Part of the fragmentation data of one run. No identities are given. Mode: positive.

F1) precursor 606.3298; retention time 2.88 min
strong (>30%): 606.327
medium (5-30%): 86.095 131.085 159.093 226.164 361.705 405.200 407.251 435.523 475.236 531.766 540.787 541.283
weak (<5%): 485.254

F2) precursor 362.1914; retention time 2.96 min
strong (>30%): 362.190
medium (5-30%): 95.082 96.915 142.988 155.094 158.925 211.093 263.073 289.035 295.162 326.117 328.981 334.174 343.128

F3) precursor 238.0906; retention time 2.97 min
strong (>30%): 238.092
medium (5-30%): 93.018 123.041 145.050 145.106 152.996 162.013 165.068 178.010 179.113 186.938 191.025 197.193 231.938

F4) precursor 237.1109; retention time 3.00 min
strong (>30%): 80.019 93.072 99.044 123.034 126.947 153.977 171.033 185.997 191.118 192.116 194.092 208.154 212.968 218.942

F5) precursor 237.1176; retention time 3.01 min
strong (>30%): 191.120 237.114
medium (5-30%): 95.084 121.914 134.985 136.076 137.067 138.047 149.013 152.997 163.117 217.029 228.114 235.173

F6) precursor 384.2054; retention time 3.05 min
strong (>30%): 384.207
medium (5-30%): 183.059 188.101 189.046 191.025 197.082 220.011 245.147 255.145 270.056 288.978 306.932 311.184 341.816

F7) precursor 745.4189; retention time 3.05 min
strong (>30%): 745.415
medium (5-30%): 198.129 208.104 256.034 299.135 358.988 383.141 384.723 409.190 481.046 481.749 539.086 586.065 619.704

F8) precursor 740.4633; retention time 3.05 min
strong (>30%): 115.034 226.936 278.096 278.987 328.215 383.122 395.253 400.707 415.954 446.133 511.276 534.237 670.369 738.263

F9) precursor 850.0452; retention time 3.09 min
strong (>30%): 808.000
medium (5-30%): 132.995 175.988 211.092 211.941 212.914 226.994 306.785 432.876 484.857 675.977 676.034 808.987 850.051

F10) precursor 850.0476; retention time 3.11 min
strong (>30%): 807.999
medium (5-30%): 80.947 86.098 151.041 153.985 209.986 221.947 228.914 233.057 260.930 329.999 471.951 550.013 676.003

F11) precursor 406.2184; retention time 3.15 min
strong (>30%): 406.217
medium (5-30%): 117.934 125.036 131.065 133.086 188.103 234.085 239.060 253.157 288.097 290.963 339.220 340.996 372.118

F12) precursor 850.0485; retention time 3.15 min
strong (>30%): 808.006 809.000
medium (5-30%): 95.011 147.952 248.915 320.916 431.945 521.985 522.231 543.962 555.096 583.971 816.975 850.052

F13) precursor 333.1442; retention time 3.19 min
strong (>30%): 333.146
medium (5-30%): 148.075 174.092 188.070 190.087 191.082 215.120 216.100 231.112 315.135 331.221
weak (<5%): 162.091 212.094 275.101

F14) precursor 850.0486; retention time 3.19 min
strong (>30%): 808.003
medium (5-30%): 227.927 247.932 255.968 324.854 359.942 543.972 566.577 583.969 694.932 711.749 713.960 809.009 850.047

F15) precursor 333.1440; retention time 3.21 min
strong (>30%): 333.145
medium (5-30%): 174.092 191.082 215.120 216.102 231.114 315.137
weak (<5%): 101.021 162.091 188.072 192.084 212.093 243.112 269.118

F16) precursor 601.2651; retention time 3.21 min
strong (>30%): 227.117 255.111 285.124 301.116 301.149 601.270
medium (5-30%): 197.104 210.091 225.100 241.128 256.116 257.122 299.140 300.148

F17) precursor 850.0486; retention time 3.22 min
strong (>30%): 675.977 808.003
medium (5-30%): 154.999 196.075 246.920 247.990 378.856 413.266 451.960 469.013 491.779 667.570 809.009 850.050

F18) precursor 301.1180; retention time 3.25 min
strong (>30%): 227.120 255.115 301.122
medium (5-30%): 183.091 211.059 211.088 213.106 227.075 240.087 241.102 256.119 273.130 283.111 299.137

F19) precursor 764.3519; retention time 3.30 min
strong (>30%): 138.054 168.066 366.134
medium (5-30%): 133.099 186.075 204.083 269.129 366.862 367.149 482.056 493.578 640.035 730.221 764.348

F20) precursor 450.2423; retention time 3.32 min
strong (>30%): 278.177 450.240
medium (5-30%): 133.084 188.098 231.983 238.077 257.075 269.018 290.990 327.111 331.180 339.225 352.099 418.144

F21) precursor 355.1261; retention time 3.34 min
strong (>30%): 323.100 355.130
medium (5-30%): 199.031 279.112 324.102 341.119
weak (<5%): 153.901 185.115 212.266 279.089 297.123 301.202 322.031 324.148

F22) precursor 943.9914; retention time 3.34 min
strong (>30%): 943.986
medium (5-30%): 366.915 376.417 385.715 406.396 473.064 674.574 705.340 715.354 757.636 768.985 789.999 831.070 841.125

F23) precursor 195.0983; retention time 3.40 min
strong (>30%): 135.045 195.095
medium (5-30%): 134.105 136.045 142.969 165.026 169.006 170.930 171.072 177.087 179.025 193.052

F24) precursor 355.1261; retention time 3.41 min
strong (>30%): 323.100 355.127
medium (5-30%): 279.106 293.135 324.103
weak (<5%): 110.951 173.132 191.908 263.069 297.128 313.314 325.090 343.092 353.191

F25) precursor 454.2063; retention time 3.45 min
strong (>30%): 278.175
medium (5-30%): 86.096 165.090 228.035 246.044 264.054 279.183 417.111
weak (<5%): 147.081 178.982 184.113 220.062 223.021 418.124

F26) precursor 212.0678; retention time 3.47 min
strong (>30%): 212.070
medium (5-30%): 79.052 80.995 95.079 123.080 126.996 135.073 145.006 155.110 157.081 158.057 167.023 171.119 187.012

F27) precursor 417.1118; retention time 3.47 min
strong (>30%): 228.035 246.045 264.055 417.112
medium (5-30%): 156.868 168.005 174.022 214.016 217.085 229.034 247.044 265.059 383.203 415.196

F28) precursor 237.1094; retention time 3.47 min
strong (>30%): 177.086 237.111
medium (5-30%): 98.985 123.050 134.981 137.962 150.094 157.972 166.087 186.101 224.071

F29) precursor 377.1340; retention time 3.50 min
strong (>30%): 377.130
medium (5-30%): 137.079 163.085 205.096 206.101 207.116 216.104 217.101 225.105 299.095 317.113 318.120 319.109 359.124

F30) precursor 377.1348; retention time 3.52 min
strong (>30%): 317.112 377.138
medium (5-30%): 135.118 175.038 195.095 205.095 206.108 214.086 230.142 243.111 269.991 326.974 332.126 341.118

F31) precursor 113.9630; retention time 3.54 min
strong (>30%): 113.964
medium (5-30%): 90.948 97.044

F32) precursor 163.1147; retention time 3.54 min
strong (>30%): 163.115
medium (5-30%): 79.001 94.036 109.023 116.866 121.117 122.049 127.112 139.982 147.023

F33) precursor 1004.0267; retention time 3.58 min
strong (>30%): 944.000
medium (5-30%): 175.034 201.008 235.120 236.957 269.955 299.106 421.900 632.035 827.150 943.865 944.990 945.987 992.893

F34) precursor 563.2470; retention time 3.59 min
strong (>30%): 199.022 387.211 563.249
medium (5-30%): 208.814 249.893 264.047 291.013 323.216 346.099 388.211 389.229 389.967 405.217 453.940

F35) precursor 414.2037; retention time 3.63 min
strong (>30%): 299.138
medium (5-30%): 240.118 300.146 301.155
weak (<5%): 157.961 209.112 211.092 215.093 225.097 239.120 271.101 272.151 299.067 368.981

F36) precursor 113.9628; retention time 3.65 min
strong (>30%): 113.965
medium (5-30%): 88.954 90.949 95.058 96.041 100.005

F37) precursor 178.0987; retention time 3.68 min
strong (>30%): 161.061 178.099
medium (5-30%): 100.985 118.921 125.095 130.927 131.002 135.926 158.969 160.111 160.955 162.065 162.092

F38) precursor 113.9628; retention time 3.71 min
strong (>30%): 113.963
medium (5-30%): 87.045 90.949

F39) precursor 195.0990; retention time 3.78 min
strong (>30%): 195.099
medium (5-30%): 81.069 102.025 113.963 134.964 137.052 138.062 161.097 163.035 170.941 175.913 177.119 188.923 193.124

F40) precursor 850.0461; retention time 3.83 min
strong (>30%): 807.995
medium (5-30%): 146.058 164.955 167.938 212.921 228.912 245.939 318.923 358.923 422.159 543.962 624.949 809.001 850.054

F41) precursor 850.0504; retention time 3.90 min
strong (>30%): 808.008 809.006
medium (5-30%): 154.005 213.085 232.918 235.815 257.778 317.929 323.041 542.381 675.983 719.977 807.865 850.043

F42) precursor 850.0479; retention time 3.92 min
strong (>30%): 808.003 850.046
medium (5-30%): 175.985 212.917 228.906 248.914 268.124 324.152 359.941 456.953 523.957 635.973 809.027 848.176

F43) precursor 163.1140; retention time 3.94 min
strong (>30%): 145.106 163.116
medium (5-30%): 75.027 101.036 117.071 127.094 128.051 134.070 147.904 148.161 149.067 154.020 161.114

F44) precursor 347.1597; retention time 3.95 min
strong (>30%): 215.119 347.161
medium (5-30%): 187.123 216.121 269.129 315.133 316.133
weak (<5%): 101.024 174.088 185.106 213.107 231.114 307.210 329.141

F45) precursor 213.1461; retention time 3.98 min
strong (>30%): 213.147
medium (5-30%): 81.070 84.960 101.001 109.065 111.076 123.076 125.985 151.937 151.983 161.904 170.057 181.118 195.151

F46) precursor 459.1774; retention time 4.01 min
strong (>30%): 142.938
medium (5-30%): 99.985 144.936 147.117 193.993 215.125 217.080 255.210 281.229 317.213 361.213 413.125 447.695 459.179

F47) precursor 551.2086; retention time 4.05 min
strong (>30%): 375.182 551.212
medium (5-30%): 95.012 115.960 133.967 184.069 311.192 352.989 376.186 392.986 443.104 515.185 526.993 528.992

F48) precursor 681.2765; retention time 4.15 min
strong (>30%): 299.137 429.164
medium (5-30%): 211.119 221.089 225.102 226.108 227.113 251.126 271.143 300.144 323.135 411.149 430.172 649.260

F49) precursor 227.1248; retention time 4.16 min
strong (>30%): 227.122
medium (5-30%): 112.980 141.956 145.953 149.130 150.136 163.004 163.117 169.078 186.008 191.032 205.256 211.129 214.046

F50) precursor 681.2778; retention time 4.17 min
strong (>30%): 299.137 429.165
medium (5-30%): 157.070 225.107 285.128 297.023 327.023 369.133 429.075 537.230 579.330 650.251 664.428 681.270

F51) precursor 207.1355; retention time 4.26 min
strong (>30%): 207.136
medium (5-30%): 83.049 84.958 88.045 99.044 109.057 113.061 128.983 143.997 149.056 163.111 184.022 185.015 196.066

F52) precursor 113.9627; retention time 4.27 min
strong (>30%): 113.963
medium (5-30%): 90.948 95.089

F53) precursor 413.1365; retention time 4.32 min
strong (>30%): 142.938
medium (5-30%): 145.102 158.103 159.117 197.131 213.163 214.167 253.194 254.199 271.203 272.218 343.136 351.168 413.137

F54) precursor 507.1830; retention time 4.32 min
strong (>30%): 172.945 327.168 343.137 363.188 443.140 444.144
medium (5-30%): 154.990 229.939 234.947 272.208 425.129 441.097 459.121 484.174

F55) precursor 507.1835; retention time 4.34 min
strong (>30%): 195.958 234.950 343.134 345.170 443.142 444.138 459.116 464.120
medium (5-30%): 113.964 154.934 309.149 363.181 441.098 502.188

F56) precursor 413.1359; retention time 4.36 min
strong (>30%): 142.938
medium (5-30%): 81.074 113.060 146.103 160.117 160.949 214.166 253.195 254.190 271.213 272.208 352.159 373.082 413.138

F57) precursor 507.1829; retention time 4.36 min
strong (>30%): 113.967 136.920 175.112 190.957 234.948 271.216 327.165 328.190 345.166 443.141 444.151 502.184
medium (5-30%): 425.122 466.160

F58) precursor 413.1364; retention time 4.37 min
strong (>30%): 142.938
medium (5-30%): 254.199
weak (<5%): 112.992 128.897 131.079 160.121 160.949 161.132 183.124 198.133 244.850 292.040 315.817 393.277

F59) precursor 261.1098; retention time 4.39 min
strong (>30%): 261.110
medium (5-30%): 95.049 99.985 111.075 118.946 145.064 153.090 158.969 167.001 174.032 182.089 197.013 203.117 246.116

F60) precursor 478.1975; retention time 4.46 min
strong (>30%): 478.196
medium (5-30%): 144.065 159.026 162.073 185.133 210.095 237.032 293.914 316.003 333.162 417.128 422.200 427.154 451.215

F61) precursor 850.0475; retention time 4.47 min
strong (>30%): 808.003
medium (5-30%): 175.991 239.119 267.017 439.988 529.736 543.968 629.347 675.976 676.016 676.612 808.993 847.053 850.048

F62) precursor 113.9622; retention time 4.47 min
strong (>30%): 113.963
medium (5-30%): 84.064 91.000 100.943 110.959

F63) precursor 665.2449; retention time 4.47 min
strong (>30%): 188.070 315.098 315.134 333.109
medium (5-30%): 189.072 205.095 232.084 233.093 291.097 316.093 316.137 334.109 443.142 461.154

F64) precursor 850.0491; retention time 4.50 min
strong (>30%): 808.004
medium (5-30%): 86.099 177.100 225.934 228.108 228.907 339.938 442.972 451.971 543.964 607.309 643.139 809.003 850.040

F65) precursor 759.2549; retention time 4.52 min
strong (>30%): 235.063 253.075 271.086 315.076 519.165 520.167 537.166
medium (5-30%): 164.923 272.085 431.171 523.157 527.012 714.635 757.674

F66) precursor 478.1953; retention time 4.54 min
strong (>30%): 478.192
medium (5-30%): 116.071 244.103 255.112 259.105 269.124 282.098 283.244 329.149 390.184 391.186 405.168 435.957 459.119

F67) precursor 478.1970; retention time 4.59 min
strong (>30%): 450.204 478.197
medium (5-30%): 143.091 163.084 288.276 300.162 305.133 316.159 350.869 373.165 377.169 418.163 419.068 476.198

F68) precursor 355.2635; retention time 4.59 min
strong (>30%): 355.263
medium (5-30%): 80.024 144.098 160.927 196.124 209.085 213.162 243.071 246.980 264.097 283.109 295.109 353.197 353.236

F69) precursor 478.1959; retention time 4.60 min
strong (>30%): 300.163 346.155 478.196
medium (5-30%): 197.109 245.075 265.105 304.135 318.160 333.179 376.160 390.184 417.186 450.196 463.178

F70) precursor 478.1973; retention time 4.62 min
strong (>30%): 478.204
medium (5-30%): 287.133 300.168 303.132 313.142 331.132 346.152 367.128 377.179 404.198 406.156 409.211 439.146 450.211

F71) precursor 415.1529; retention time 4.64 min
strong (>30%): 142.938 354.179
medium (5-30%): 117.070 133.102 151.080 159.115 159.932 216.183 255.211 256.215 273.221 340.267 372.193 415.152

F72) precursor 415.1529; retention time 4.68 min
strong (>30%): 142.939 256.215 415.155
medium (5-30%): 141.022 146.887 156.107 163.146 175.133 241.254 251.140 273.214 354.181 373.148 413.236

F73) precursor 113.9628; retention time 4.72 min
strong (>30%): 113.963
medium (5-30%): 113.055 114.056 114.084

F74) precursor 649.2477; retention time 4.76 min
strong (>30%): 188.072 299.141 300.141
medium (5-30%): 197.099 240.123 269.086 283.243 284.105 288.928 301.112 301.144 315.098 445.164 465.272

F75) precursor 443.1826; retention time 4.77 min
strong (>30%): 142.938
medium (5-30%): 130.887 144.938 185.100 196.066 209.227 227.176 233.159 241.121 245.154 264.236 265.171 272.962 394.329

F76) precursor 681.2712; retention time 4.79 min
strong (>30%): 271.144 299.141 429.169
medium (5-30%): 239.115 253.104 285.114 300.134 339.084 369.146 411.150 427.143 467.168 673.004 681.279

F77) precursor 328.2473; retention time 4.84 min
strong (>30%): 328.249
medium (5-30%): 85.027 269.177
weak (<5%): 83.085 84.086 95.086 123.114 149.133 227.073 239.149 270.182 290.145 310.087 310.975

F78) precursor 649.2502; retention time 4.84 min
strong (>30%): 299.138
medium (5-30%): 189.108 225.076 252.989 255.111 272.145 299.031 300.143 301.120 301.151 315.092 359.955 445.154 472.306

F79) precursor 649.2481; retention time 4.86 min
strong (>30%): 255.109 271.146 299.138 472.303 649.247
medium (5-30%): 190.089 197.142 211.126 225.105 239.169 240.126 291.094 291.143 445.155

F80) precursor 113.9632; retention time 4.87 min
strong (>30%): 113.962
medium (5-30%): 90.944

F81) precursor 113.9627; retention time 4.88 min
strong (>30%): 113.963
medium (5-30%): 111.037

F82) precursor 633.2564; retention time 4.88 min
strong (>30%): 299.140
medium (5-30%): 123.095 213.108 218.056 253.105 253.146 255.111 297.127 300.145 381.314 400.324 428.158 597.238 631.232

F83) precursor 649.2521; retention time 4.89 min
strong (>30%): 299.139 472.305 473.311
medium (5-30%): 180.080 191.079 224.088 284.112 300.142 316.106 397.270 427.150 445.166 475.338 487.530

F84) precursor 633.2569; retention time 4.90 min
strong (>30%): 299.138
medium (5-30%): 146.060 166.136 190.084 223.101 255.114 284.123 374.276 379.068 382.308 401.340 427.154 597.268 616.253

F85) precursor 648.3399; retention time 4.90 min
strong (>30%): 299.137 472.304
medium (5-30%): 179.095 199.089 201.165 212.128 240.118 300.145 324.047 367.145 379.228 445.154 582.208 610.285

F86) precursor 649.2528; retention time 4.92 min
strong (>30%): 299.136 300.142
medium (5-30%): 120.085 159.136 162.049 188.076 225.103 226.107 273.131 318.162 445.160 446.167 472.311 515.717

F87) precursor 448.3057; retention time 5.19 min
strong (>30%): 309.258 448.309
medium (5-30%): 85.064 105.074 145.103 161.132 199.149 201.165 207.134 212.124 221.154 255.174 355.261 430.296

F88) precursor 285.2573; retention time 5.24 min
strong (>30%): 285.259
medium (5-30%): 79.056 95.087 123.121 135.122 163.148 175.148 189.162 193.058 198.226 203.181 213.167 229.196 245.078

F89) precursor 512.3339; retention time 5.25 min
strong (>30%): 512.336
medium (5-30%): 86.096 125.096 161.060 184.072 217.082 223.180 265.101 289.153 341.072 355.134 423.020 439.259 467.301

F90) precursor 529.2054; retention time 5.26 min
strong (>30%): 353.171 529.209
medium (5-30%): 140.072 204.136 307.165 340.121 348.010 367.106 420.079 507.486 519.461 519.503
weak (<5%): 169.016 444.087

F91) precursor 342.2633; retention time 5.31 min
strong (>30%): 85.028 240.233 342.266
medium (5-30%): 86.027 131.051 198.136 211.158 275.152 280.060 283.092 283.182 293.009 298.196 327.268

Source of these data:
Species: Homo sapiens
MS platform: maXis 4G
Preparation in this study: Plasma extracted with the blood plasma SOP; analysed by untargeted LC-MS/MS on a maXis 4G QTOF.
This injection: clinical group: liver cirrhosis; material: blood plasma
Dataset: Nobel twin study blood plasma
Accession: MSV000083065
